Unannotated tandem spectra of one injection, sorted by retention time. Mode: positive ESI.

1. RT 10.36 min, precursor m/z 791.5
159.0 (10), 174.1 (7), 201.0 (9), 227.0 (22), 239.2 (8), 244.2 (8), 248.1 (10), 252.9 (8), 262.1 (9), 285.2 (10), 299.2 (15), 301.2 (7), 312.1 (9), 320.9 (7), 341.3 (10), 404.9 (8), 426.8 (8), 430.9 (10), 432.8 (9), 451.4 (9), 458.2 (8), 469.3 (8), 475.3 (8), 497.3 (17), 524.9 (10), 535.3 (13), 536.3 (8), 537.3 (10), 569.4 (8), 681.8 (8), 696.8 (8), 725.5 (8), 787.5 (11), 788.5 (11), 789.5 (9), 791.5 (100)

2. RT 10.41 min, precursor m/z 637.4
91.0 (12), 92.1 (13), 157.0 (10), 159.0 (30), 207.3 (10), 227.0 (83), 228.0 (10), 298.9 (10), 303.2 (10), 345.1 (7), 354.3 (8), 362.9 (23), 363.9 (8), 381.2 (8), 402.2 (9), 430.9 (37), 431.9 (11), 436.9 (8), 459.3 (9), 473.8 (8), 478.4 (8), 491.3 (8), 501.4 (9), 505.1 (8), 505.8 (12), 569.4 (100), 570.4 (33), 571.4 (7), 599.4 (9), 634.3 (8), 634.4 (5), 635.0 (9), 635.4 (7), 637.3 (8), 637.5 (10)

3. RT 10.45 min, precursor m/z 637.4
159.0 (17), 201.0 (4), 227.0 (33), 229.0 (5), 294.9 (9), 362.9 (20), 363.9 (9), 372.8 (8), 430.9 (29), 432.9 (6), 437.2 (6), 457.2 (4), 566.9 (6), 567.9 (5), 569.4 (100), 569.8 (4), 570.4 (54), 571.4 (15), 634.4 (4), 634.5 (6), 634.7 (4), 634.9 (5)

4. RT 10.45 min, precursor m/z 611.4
50.7 (7), 136.1 (8), 147.1 (7), 159.0 (13), 186.9 (6), 205.0 (6), 214.6 (6), 227.1 (7), 228.0 (7), 253.9 (6), 261.1 (5), 282.3 (6), 309.0 (6), 320.9 (6), 326.3 (9), 387.3 (6), 399.4 (10), 405.8 (7), 442.9 (7), 457.3 (16), 458.3 (10), 479.0 (6), 533.4 (6), 540.9 (7), 569.4 (100), 570.4 (28), 571.4 (18), 572.4 (7), 578.4 (6), 587.4 (10), 588.4 (7), 589.4 (6), 608.0 (6), 609.0 (7), 609.3 (6), 611.4 (21)

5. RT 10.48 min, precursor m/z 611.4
159.0 (4), 175.2 (6), 184.9 (5), 201.0 (4), 215.1 (5), 273.1 (4), 335.3 (4), 337.3 (5), 345.1 (5), 346.1 (5), 357.2 (5), 357.3 (5), 388.8 (5), 404.9 (4), 406.8 (4), 444.9 (5), 457.3 (11), 459.3 (5), 474.4 (4), 511.0 (4), 519.4 (4), 542.8 (4), 555.5 (5), 569.4 (100), 570.4 (31), 571.4 (10), 572.4 (5), 575.0 (4), 576.4 (5), 595.5 (5), 609.4 (6), 611.4 (39)

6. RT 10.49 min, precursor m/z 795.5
109.0 (7), 127.0 (9), 159.0 (8), 160.6 (6), 161.1 (6), 169.1 (7), 203.1 (7), 249.2 (7), 251.1 (6), 252.9 (9), 299.2 (6), 314.3 (6), 320.9 (9), 388.9 (6), 418.8 (6), 420.9 (6), 430.9 (8), 460.8 (6), 497.3 (6), 517.3 (28), 519.3 (10), 520.3 (9), 521.4 (7), 569.4 (11), 570.4 (6), 582.7 (7), 629.3 (6), 639.4 (7), 660.8 (8), 704.8 (6), 728.8 (8), 758.5 (7), 792.5 (7), 793.5 (11), 795.2 (6), 795.5 (100)

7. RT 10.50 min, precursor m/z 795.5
67.4 (3), 91.0 (3), 122.1 (3), 159.4 (3), 185.0 (5), 227.0 (11), 227.1 (3), 251.2 (4), 252.9 (3), 277.2 (3), 321.9 (3), 331.2 (3), 387.0 (3), 430.9 (5), 488.9 (3), 495.0 (3), 498.3 (4), 517.3 (10), 518.3 (7), 519.3 (6), 524.8 (5), 525.1 (3), 589.1 (3), 592.8 (4), 657.1 (4), 678.3 (3), 682.8 (4), 693.3 (3), 694.8 (4), 723.9 (3), 742.4 (4), 791.5 (6), 792.0 (3), 792.5 (5), 793.5 (5), 795.5 (100)

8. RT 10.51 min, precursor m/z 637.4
112.0 (8), 159.0 (11), 161.0 (10), 197.1 (8), 227.0 (33), 277.2 (8), 283.3 (10), 288.1 (7), 296.9 (9), 298.9 (8), 302.5 (7), 306.9 (7), 362.9 (26), 363.2 (8), 363.9 (9), 364.9 (9), 378.3 (7), 385.2 (10), 416.8 (10), 429.3 (9), 430.9 (33), 431.9 (8), 524.8 (7), 566.9 (9), 567.5 (8), 568.4 (10), 569.4 (100), 570.4 (24), 570.5 (9), 571.4 (24), 606.4 (8), 611.4 (10), 634.4 (14), 635.4 (8), 635.6 (7), 637.4 (7)

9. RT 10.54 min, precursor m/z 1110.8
145.6 (7), 174.9 (8), 177.4 (6), 227.0 (35), 242.9 (10), 244.9 (8), 305.1 (7), 317.5 (9), 362.9 (8), 370.8 (14), 391.3 (7), 411.4 (9), 430.9 (19), 436.8 (7), 457.3 (7), 540.5 (7), 548.5 (8), 566.9 (13), 569.3 (7), 569.4 (100), 570.4 (27), 585.3 (7), 587.4 (8), 590.5 (7), 676.7 (8), 703.3 (7), 735.3 (8), 817.8 (9), 906.8 (13), 1041.2 (8), 1057.7 (7), 1068.2 (7), 1076.8 (8), 1082.2 (7), 1083.7 (8), 1092.2 (7)

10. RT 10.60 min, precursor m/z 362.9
48.4 (4), 62.4 (5), 76.7 (4), 102.8 (5), 107.7 (4), 129.1 (4), 130.7 (4), 141.1 (4), 149.1 (4), 159.0 (50), 159.0 (5), 183.1 (4), 223.0 (4), 227.0 (100), 228.0 (4), 234.0 (4), 247.1 (4), 299.2 (5), 314.8 (4), 360.2 (29), 360.3 (5), 361.2 (5), 361.2 (7), 361.3 (8), 363.2 (6), 363.2 (5)

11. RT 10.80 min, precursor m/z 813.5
184.9 (4), 201.1 (4), 227.0 (5), 299.1 (4), 352.1 (4), 419.3 (7), 430.9 (6), 441.2 (24), 442.2 (6), 545.3 (8), 546.3 (6), 586.3 (4), 745.5 (100), 746.5 (49), 747.5 (28), 748.5 (5), 767.5 (4), 768.5 (7)

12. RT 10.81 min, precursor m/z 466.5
149.0 (5), 158.4 (5), 159.0 (6), 159.0 (6), 242.3 (6), 243.3 (10), 265.0 (5), 278.3 (6), 284.8 (5), 289.7 (6), 332.8 (5), 350.8 (5), 388.9 (9), 423.3 (8), 425.4 (6), 426.1 (5), 458.0 (6), 464.3 (5), 464.7 (7), 466.3 (7), 466.3 (4), 466.5 (100), 466.7 (5)

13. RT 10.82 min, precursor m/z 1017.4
53.2 (11), 183.0 (6), 202.9 (9), 226.9 (7), 268.8 (8), 294.9 (6), 330.2 (8), 349.2 (6), 364.3 (9), 441.1 (7), 441.2 (32), 441.3 (7), 442.9 (7), 467.5 (11), 468.9 (6), 472.9 (6), 481.2 (8), 585.3 (12), 587.3 (7), 640.5 (9), 745.5 (100), 746.5 (38), 767.5 (9), 768.5 (6), 813.8 (6), 833.1 (7), 835.4 (9), 842.5 (6), 886.7 (6), 942.8 (9), 949.7 (6), 966.7 (7), 969.4 (6), 971.4 (8), 972.9 (7), 973.5 (7)

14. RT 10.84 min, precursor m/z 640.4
115.0 (7), 127.3 (8), 227.0 (19), 255.2 (7), 273.2 (8), 276.2 (8), 283.3 (16), 292.9 (7), 328.1 (7), 340.2 (7), 352.8 (7), 422.8 (9), 441.3 (7), 444.9 (7), 447.9 (8), 463.1 (8), 466.4 (7), 512.9 (8), 530.5 (7), 569.4 (27), 570.4 (19), 570.4 (7), 571.4 (9), 592.9 (7), 606.9 (8), 631.4 (8), 637.6 (7), 638.0 (8), 638.5 (8), 638.5 (17), 640.4 (100), 640.5 (7), 640.6 (7), 640.8 (6)

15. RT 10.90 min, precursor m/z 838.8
107.0 (9), 145.0 (9), 146.7 (9), 159.0 (25), 177.0 (11), 190.9 (10), 217.1 (8), 219.6 (10), 227.0 (100), 259.1 (8), 299.1 (8), 348.3 (8), 362.9 (19), 363.9 (9), 420.3 (9), 421.3 (8), 429.8 (9), 430.9 (11), 441.3 (10), 459.3 (9), 495.3 (9), 535.3 (8), 566.9 (31), 592.8 (8), 613.0 (9), 634.9 (12), 635.9 (15), 702.9 (16), 735.3 (11), 770.6 (8), 770.8 (12), 771.5 (48), 772.5 (23), 773.5 (12), 782.8 (9), 838.6 (11)

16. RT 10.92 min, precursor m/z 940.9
160.0 (5), 168.1 (7), 216.9 (6), 227.0 (35), 233.8 (7), 250.9 (5), 270.0 (6), 294.9 (5), 306.5 (6), 332.3 (6), 335.2 (11), 350.2 (5), 362.0 (7), 362.9 (11), 431.9 (6), 498.9 (6), 519.2 (5), 521.6 (5), 522.6 (100), 523.4 (6), 523.6 (38), 524.6 (7), 548.8 (5), 588.6 (6), 629.5 (12), 634.9 (6), 644.8 (5), 771.5 (7), 772.5 (5), 802.8 (5), 809.6 (8), 824.3 (5), 875.3 (5), 885.8 (5), 936.6 (6), 939.3 (5)

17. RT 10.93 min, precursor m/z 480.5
127.3 (5), 225.4 (4), 324.4 (5), 413.2 (4), 440.8 (4), 441.3 (100), 442.3 (23), 443.3 (7), 477.3 (4), 480.5 (5), 480.5 (34), 480.9 (4)

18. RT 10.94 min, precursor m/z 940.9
129.4 (5), 159.0 (11), 160.0 (6), 201.0 (6), 227.0 (27), 242.9 (6), 282.8 (5), 336.2 (7), 350.2 (5), 397.0 (6), 430.9 (14), 441.3 (6), 447.9 (9), 498.9 (9), 521.6 (7), 522.6 (100), 523.6 (31), 523.7 (7), 524.6 (10), 525.6 (6), 533.3 (6), 544.1 (6), 554.8 (5), 566.4 (5), 629.5 (13), 642.9 (6), 668.0 (6), 669.5 (7), 685.5 (8), 734.8 (6), 765.8 (5), 772.8 (7), 802.8 (6), 808.6 (8), 859.5 (5), 895.4 (6)

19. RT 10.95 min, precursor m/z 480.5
269.1 (4), 312.0 (4), 361.9 (4), 369.9 (4), 411.8 (4), 411.9 (5), 441.3 (100), 442.3 (29), 456.9 (4), 480.2 (5), 480.5 (87)

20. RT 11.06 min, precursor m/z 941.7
159.0 (12), 201.0 (10), 227.0 (67), 250.6 (11), 277.2 (7), 320.9 (11), 323.6 (7), 363.9 (7), 368.9 (7), 392.8 (10), 394.3 (7), 394.9 (7), 441.3 (14), 442.3 (7), 456.5 (7), 465.2 (8), 466.5 (7), 490.8 (7), 493.3 (7), 497.3 (8), 522.6 (100), 523.6 (53), 523.7 (7), 524.6 (12), 576.7 (8), 630.5 (8), 631.5 (9), 634.9 (15), 668.3 (8), 686.5 (12), 702.9 (14), 772.6 (9), 891.9 (7), 939.6 (14), 941.7 (72), 941.9 (7)

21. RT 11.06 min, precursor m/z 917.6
145.1 (30), 151.7 (23), 159.0 (54), 227.0 (100), 242.9 (23), 254.3 (27), 263.1 (24), 294.9 (23), 362.9 (38), 373.2 (23), 391.2 (22), 394.6 (25), 440.2 (25), 494.6 (28), 495.6 (31), 498.9 (26), 501.2 (29), 521.9 (27), 538.3 (23), 566.9 (56), 592.5 (23), 595.0 (24), 614.6 (23), 623.3 (24), 638.4 (25), 639.3 (23), 675.3 (30), 678.0 (23), 726.2 (34), 828.7 (24), 831.4 (23), 862.8 (23), 886.6 (31), 913.6 (29), 917.6 (59), 917.6 (24)

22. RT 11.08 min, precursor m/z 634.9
56.1 (5), 82.5 (7), 115.1 (5), 159.0 (27), 170.1 (6), 227.0 (100), 228.0 (5), 294.9 (13), 299.2 (6), 313.8 (8), 327.9 (5), 333.9 (5), 362.9 (100), 363.9 (8), 364.9 (5), 411.2 (5), 428.9 (5), 430.9 (88), 431.9 (6), 432.0 (6), 432.9 (5), 476.3 (6), 497.1 (7), 498.9 (19), 499.9 (5), 566.9 (12), 569.4 (27), 570.4 (23), 588.9 (6), 594.7 (6), 598.4 (8), 599.9 (5), 629.5 (5), 632.4 (8), 632.5 (9), 633.2 (5)

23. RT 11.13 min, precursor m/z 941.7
131.0 (5), 137.6 (5), 226.9 (14), 277.2 (6), 335.2 (10), 351.2 (5), 362.9 (12), 363.9 (5), 422.8 (5), 430.9 (12), 435.1 (5), 440.4 (6), 442.3 (5), 452.5 (5), 522.6 (100), 523.6 (23), 524.6 (10), 542.2 (5), 567.9 (5), 586.4 (5), 629.5 (10), 636.4 (5), 678.5 (5), 685.5 (8), 686.5 (8), 709.8 (5), 770.8 (7), 802.8 (5), 811.5 (5), 812.8 (5), 840.2 (5), 871.6 (5), 939.6 (6), 939.9 (7), 941.6 (5), 941.7 (68)

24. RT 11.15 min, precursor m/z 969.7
58.3 (3), 159.0 (5), 188.0 (4), 202.0 (3), 227.0 (14), 294.9 (4), 321.2 (4), 335.2 (6), 362.9 (9), 430.9 (4), 431.3 (3), 441.3 (4), 455.3 (3), 456.2 (3), 466.5 (4), 498.9 (3), 566.9 (5), 580.5 (3), 590.7 (3), 634.9 (5), 657.5 (4), 658.5 (4), 671.5 (10), 672.5 (4), 686.7 (3), 702.8 (3), 702.9 (9), 770.9 (11), 771.5 (4), 833.8 (3), 838.8 (4), 865.8 (3), 866.7 (3), 898.7 (3), 967.7 (5), 969.7 (100)

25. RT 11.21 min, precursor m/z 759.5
124.8 (9), 158.9 (9), 159.0 (10), 215.2 (11), 218.9 (10), 226.9 (9), 228.0 (9), 235.1 (9), 243.1 (9), 243.7 (8), 268.9 (9), 271.2 (22), 287.0 (11), 294.9 (10), 317.9 (11), 355.3 (8), 362.9 (8), 365.8 (10), 455.3 (19), 467.5 (9), 483.4 (8), 500.3 (10), 503.3 (10), 529.4 (9), 545.3 (17), 547.3 (8), 556.8 (12), 576.9 (8), 677.9 (8), 692.9 (8), 714.9 (9), 757.0 (11), 757.6 (8), 759.5 (100), 759.6 (10), 759.8 (10)

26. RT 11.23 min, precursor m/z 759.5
159.0 (5), 164.9 (6), 199.9 (7), 201.1 (5), 216.9 (6), 227.0 (9), 228.0 (5), 283.3 (5), 331.2 (6), 362.9 (10), 430.9 (7), 454.5 (6), 483.3 (5), 488.9 (7), 490.9 (5), 494.2 (9), 497.3 (9), 503.2 (5), 522.6 (5), 526.8 (5), 545.3 (7), 556.7 (7), 558.8 (5), 566.9 (5), 595.0 (5), 608.9 (6), 626.8 (7), 688.4 (5), 692.8 (5), 712.6 (6), 728.8 (5), 755.6 (7), 756.5 (9), 757.1 (5), 757.4 (6), 759.5 (100)

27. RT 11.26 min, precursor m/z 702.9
85.8 (8), 88.3 (9), 159.0 (30), 164.1 (8), 185.1 (8), 216.9 (7), 227.0 (100), 260.9 (7), 292.3 (9), 294.9 (11), 353.2 (7), 362.9 (31), 371.2 (8), 388.9 (8), 398.2 (8), 428.9 (8), 429.1 (8), 430.9 (72), 454.5 (7), 466.3 (10), 477.1 (10), 498.9 (13), 522.5 (8), 549.5 (7), 569.4 (11), 620.4 (8), 634.4 (7), 669.5 (7), 670.0 (7), 670.4 (8), 671.0 (7), 699.5 (14), 699.6 (13), 699.8 (9), 700.4 (9), 700.8 (7)

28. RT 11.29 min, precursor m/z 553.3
140.1 (7), 169.2 (6), 203.9 (7), 216.9 (6), 227.9 (5), 254.3 (6), 261.0 (7), 270.3 (7), 282.3 (6), 403.7 (6), 404.9 (7), 441.2 (12), 441.3 (21), 442.2 (6), 457.3 (7), 464.5 (6), 480.9 (7), 492.6 (7), 497.3 (100), 498.3 (38), 499.3 (10), 500.3 (6), 508.5 (18), 509.0 (8), 509.6 (12), 527.0 (7), 532.5 (6), 533.5 (9), 550.3 (7), 550.6 (17), 551.2 (6), 551.4 (6), 551.5 (7), 551.6 (21), 553.3 (7), 553.4 (8)

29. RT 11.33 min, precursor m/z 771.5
67.9 (1), 132.1 (1), 159.0 (3), 218.0 (1), 227.0 (11), 239.2 (2), 243.1 (2), 280.0 (1), 302.2 (1), 313.3 (3), 314.3 (1), 362.9 (8), 420.9 (1), 430.9 (7), 431.9 (1), 475.3 (2), 493.3 (1), 494.3 (1), 497.3 (15), 498.3 (5), 498.4 (1), 498.9 (10), 499.3 (1), 499.9 (2), 515.3 (4), 516.3 (2), 521.3 (2), 566.9 (5), 567.9 (2), 634.9 (5), 636.4 (1), 768.9 (1), 769.5 (1), 769.6 (3), 769.8 (1), 771.5 (100)

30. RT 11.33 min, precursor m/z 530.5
91.0 (5), 149.1 (5), 159.0 (7), 159.0 (5), 177.2 (5), 189.2 (4), 226.9 (36), 228.0 (6), 230.9 (5), 276.2 (6), 277.2 (5), 282.3 (5), 287.8 (5), 298.3 (5), 309.2 (4), 317.8 (5), 323.3 (5), 325.6 (4), 326.9 (5), 362.9 (9), 381.3 (4), 405.7 (4), 430.9 (5), 454.0 (7), 463.4 (5), 465.8 (7), 475.4 (5), 490.5 (5), 496.8 (5), 498.9 (5), 510.5 (4), 525.8 (4), 528.5 (4), 528.6 (4), 530.3 (4), 530.5 (100)

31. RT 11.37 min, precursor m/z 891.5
77.1 (9), 159.0 (7), 227.0 (17), 235.1 (8), 259.1 (8), 271.0 (8), 355.3 (7), 442.3 (7), 515.2 (10), 519.3 (23), 520.3 (8), 545.3 (17), 545.3 (7), 546.3 (8), 548.4 (7), 549.3 (7), 591.3 (12), 609.2 (8), 610.3 (8), 611.3 (10), 624.4 (7), 638.5 (7), 701.9 (7), 754.3 (7), 823.5 (100), 824.5 (51), 825.5 (16), 826.5 (7), 826.5 (10), 828.6 (8), 845.5 (7), 887.6 (44), 888.6 (11), 889.6 (9), 889.7 (9), 891.1 (7)

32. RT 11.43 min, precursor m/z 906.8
50.9 (10), 216.9 (9), 220.3 (10), 226.7 (11), 227.0 (100), 243.9 (10), 350.5 (10), 362.9 (17), 371.2 (10), 430.9 (23), 447.9 (10), 516.2 (12), 523.3 (10), 533.2 (14), 565.2 (14), 566.9 (16), 592.3 (12), 607.3 (10), 625.3 (10), 626.3 (15), 631.3 (18), 634.9 (30), 635.9 (13), 661.3 (15), 662.3 (14), 770.9 (24), 771.5 (16), 772.5 (26), 773.5 (47), 774.6 (16), 775.5 (16), 822.9 (12), 838.9 (17), 886.6 (10), 903.6 (18), 904.6 (21)

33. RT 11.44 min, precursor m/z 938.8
47.8 (13), 74.8 (16), 227.0 (85), 243.9 (16), 295.2 (17), 300.3 (17), 300.9 (16), 335.2 (34), 349.2 (19), 362.9 (30), 389.2 (15), 394.9 (14), 404.9 (15), 412.2 (15), 420.8 (14), 460.9 (15), 498.9 (20), 499.9 (14), 522.6 (100), 523.6 (16), 523.6 (17), 528.2 (14), 566.9 (20), 629.5 (26), 634.9 (19), 636.9 (16), 644.5 (22), 651.3 (13), 685.5 (24), 702.9 (18), 744.8 (13), 770.9 (25), 850.3 (13), 877.5 (14), 914.5 (14), 934.6 (13)

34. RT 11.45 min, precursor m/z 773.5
77.4 (6), 143.4 (8), 159.0 (17), 164.9 (11), 227.0 (81), 228.0 (12), 232.9 (6), 240.2 (6), 243.1 (6), 263.1 (11), 354.3 (6), 362.9 (38), 430.9 (43), 493.3 (7), 493.5 (7), 495.3 (8), 497.3 (22), 498.9 (69), 499.9 (14), 521.3 (7), 566.9 (37), 567.9 (9), 568.9 (7), 569.4 (7), 634.9 (20), 635.9 (12), 702.9 (20), 744.8 (7), 769.6 (10), 770.6 (13), 771.5 (100), 771.6 (10), 771.8 (8), 773.4 (10), 773.5 (96), 773.8 (13)

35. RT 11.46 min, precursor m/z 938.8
169.1 (15), 227.0 (100), 255.0 (12), 295.2 (12), 335.2 (23), 362.9 (41), 395.1 (11), 396.1 (12), 420.9 (15), 498.9 (29), 520.3 (11), 522.6 (37), 523.6 (26), 524.6 (11), 536.9 (13), 566.9 (18), 567.9 (11), 600.5 (13), 616.5 (12), 629.5 (32), 634.9 (17), 685.5 (47), 685.6 (12), 702.9 (25), 734.6 (12), 736.8 (12), 764.6 (13), 768.5 (12), 802.8 (11), 808.6 (12), 902.1 (13), 907.2 (12), 931.7 (14), 935.7 (16), 936.2 (12), 938.5 (11)

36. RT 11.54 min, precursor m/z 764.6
133.1 (6), 145.1 (8), 159.0 (9), 170.1 (7), 201.2 (9), 207.1 (6), 227.0 (20), 228.2 (9), 257.1 (7), 284.3 (9), 318.7 (8), 337.9 (6), 354.8 (8), 390.0 (6), 430.9 (15), 434.9 (7), 441.3 (7), 447.9 (7), 482.2 (7), 489.0 (7), 490.9 (7), 493.6 (7), 509.2 (7), 510.8 (9), 584.5 (6), 624.8 (6), 678.9 (11), 692.8 (8), 694.4 (7), 725.5 (6), 726.5 (8), 761.6 (7), 762.8 (6), 764.6 (100), 764.9 (9), 764.9 (9)

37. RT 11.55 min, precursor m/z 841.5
227.0 (11), 313.3 (5), 497.3 (22), 498.3 (13), 517.3 (9), 566.9 (6), 773.5 (100), 774.5 (51), 775.5 (14), 776.5 (5), 795.5 (9)

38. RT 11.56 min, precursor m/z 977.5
131.0 (5), 159.0 (8), 227.0 (13), 227.0 (5), 335.2 (6), 336.2 (6), 359.2 (5), 362.9 (8), 386.2 (5), 393.2 (6), 441.3 (6), 497.3 (9), 498.3 (8), 517.3 (7), 538.3 (5), 545.2 (5), 557.3 (10), 739.5 (5), 770.8 (5), 773.5 (100), 773.7 (7), 774.5 (48), 775.5 (12), 795.5 (8), 796.5 (7), 797.5 (7), 841.5 (13), 860.6 (5), 864.6 (5), 909.5 (8), 931.5 (26), 932.5 (19), 933.5 (6), 972.7 (11), 973.7 (10), 974.8 (5)

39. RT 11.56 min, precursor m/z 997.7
53.2 (5), 114.2 (6), 118.4 (5), 129.0 (5), 201.1 (5), 244.9 (5), 277.2 (6), 321.2 (6), 335.2 (12), 336.2 (9), 358.3 (5), 374.2 (5), 380.2 (6), 409.2 (5), 419.3 (5), 495.6 (10), 537.3 (5), 557.3 (5), 676.6 (5), 685.5 (21), 686.5 (11), 687.5 (5), 773.5 (8), 774.5 (10), 791.5 (5), 829.6 (5), 864.8 (6), 914.9 (6), 915.6 (5), 927.7 (5), 962.6 (6), 983.7 (7), 992.8 (6), 993.8 (6), 993.8 (6), 997.7 (100)

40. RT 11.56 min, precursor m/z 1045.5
227.0 (11), 260.1 (6), 299.1 (8), 300.1 (7), 317.9 (6), 497.3 (20), 508.5 (7), 517.3 (6), 537.3 (9), 537.3 (20), 544.0 (6), 557.3 (11), 558.3 (11), 561.3 (6), 566.9 (7), 573.2 (9), 632.6 (6), 669.9 (6), 706.4 (6), 731.7 (6), 733.6 (6), 773.5 (100), 774.5 (56), 774.7 (6), 775.5 (21), 776.5 (10), 779.5 (6), 795.5 (13), 797.5 (11), 838.5 (7), 972.7 (6), 999.5 (15), 1000.5 (11), 1001.5 (11), 1040.7 (6), 1043.8 (6)

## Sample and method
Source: Cyanobacteria
Instrument: maXis
Preparation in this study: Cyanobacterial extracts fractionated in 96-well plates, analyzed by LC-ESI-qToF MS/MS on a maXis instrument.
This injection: method: LC-ESI-qToF MS/MS, maXis
Data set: Cyanobacteria
